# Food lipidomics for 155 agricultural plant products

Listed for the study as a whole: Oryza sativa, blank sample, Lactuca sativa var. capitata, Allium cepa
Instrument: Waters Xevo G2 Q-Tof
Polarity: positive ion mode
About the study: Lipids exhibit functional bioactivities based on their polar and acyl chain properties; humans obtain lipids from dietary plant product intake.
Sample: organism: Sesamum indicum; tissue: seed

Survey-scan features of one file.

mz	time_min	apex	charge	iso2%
171.134	12.15	5.4e2	-	-
874.797	12.15	4.3e2	-	-
141.129	12.15	3.8e2	-	-
517.295	12.16	9.0e2	-	-
897.756	12.16	6.6e2	-	-
413.273	12.16	5.1e2	-	-
874.776	12.16	4.8e2	1	-
421.315	12.16	4.3e2	-	-
519.296	12.16	4.6e2	-	-
219.176	12.16	3.8e2	-	-
808.752	12.16	3.6e2	-	-
193.145	12.17	9.2e2	-	-
164.962	12.17	5.2e2	-	-
485.434	12.17	3.9e2	-	-
187.128	12.17	7.4e2	-	-
199.173	12.17	5.9e2	-	-
850.783	12.17	4.9e2	-	-
825.765	12.17	4.5e2	-	-
130.051	12.17	3.8e2	-	-
193.150	12.18	9.0e2	-	-
1005.947	12.18	8.4e2	-	-
428.378	12.18	7.1e2	-	-
199.099	12.18	4.1e2	-	-
903.816	12.18	3.6e2	-	-
824.765	12.18	3.5e2	-	-
237.170	12.18	7.3e2	-	-
899.805	12.18	5.8e2	-	-
1005.967	12.18	7.9e2	-	-
267.145	12.18	6.6e2	-	-
822.750	12.18	5.6e2	-	-
327.073	12.18	4.9e2	-	-
441.300	12.19	6.3e2	-	-
449.333	12.19	1.2e3	-	-
139.046	12.20	8.2e2	-	-
151.101	12.20	7.7e2	-	-
226.183	12.20	7.4e2	-	-
1030.981	12.20	5.3e2	-	-
836.771	12.20	3.8e2	-	-
1031.984	12.20	7.8e2	-	-
328.273	12.20	4.7e2	-	-
195.121	12.21	9.0e2	-	-
876.824	12.21	5.7e2	-	-
182.188	12.21	5.3e2	-	-
101.059	12.21	4.0e2	-	-
167.036	12.21	6.8e2	-	-
504.319	12.21	5.1e2	-	-
896.761	12.21	5.0e2	-	-
864.790	12.21	3.5e2	-	-
449.340	12.21	1.1e3	-	-
782.719	12.21	3.6e2	-	-
416.374	12.22	5.0e2	-	-
346.277	12.22	5.9e2	-	-
849.761	12.22	5.0e2	-	-
305.256	12.22	4.0e2	-	-
157.130	12.22	3.8e2	-	-
413.267	12.23	7.6e2	-	-
405.301	12.23	7.2e2	-	-
166.957	12.23	4.8e2	-	-
822.761	12.23	5.4e2	-	-
401.221	12.23	5.1e2	-	-
127.113	12.23	4.7e2	-	-
900.784	12.24	7.0e2	-	-
796.717	12.24	3.9e2	-	-
444.405	12.24	9.6e2	-	-
418.242	12.24	7.1e2	-	-
103.113	12.25	1.4e3	-	-
517.292	12.25	6.0e2	-	-
293.195	12.25	5.1e2	-	-
156.111	12.25	4.1e2	-	-
338.342	12.25	8.7e2	-	-
114.094	12.25	6.5e2	-	-
903.831	12.25	3.5e2	-	-
293.173	12.25	5.1e2	-	-
139.043	12.25	4.1e2	-	-
903.811	12.25	3.8e2	-	-
876.798	12.26	6.8e2	-	-
237.179	12.26	4.4e2	-	-
179.127	12.26	3.6e2	-	-
450.345	12.26	5.2e2	-	-
187.126	12.26	4.1e2	-	-
193.143	12.27	1.2e3	-	-
428.388	12.27	7.5e2	-	-
441.297	12.27	5.6e2	-	-
371.314	12.27	1.3e3	-	-
199.171	12.27	6.8e2	-	-
327.078	12.27	6.2e2	-	-
519.290	12.27	5.4e2	-	-
485.442	12.27	4.7e2	-	-
1031.970	12.28	6.2e2	-	-
825.790	12.28	6.9e2	-	-
226.182	12.28	6.2e2	-	-
823.757	12.28	3.6e2	-	-
195.122	12.28	1.0e3	-	-
156.114	12.28	8.1e2	-	-
1030.981	12.28	6.3e2	-	-
896.774	12.28	5.0e2	-	-
310.234	12.28	4.6e2	-	-
293.202	12.28	4.4e2	-	-
130.048	12.28	3.8e2	-	-
485.433	12.29	6.7e2	-	-
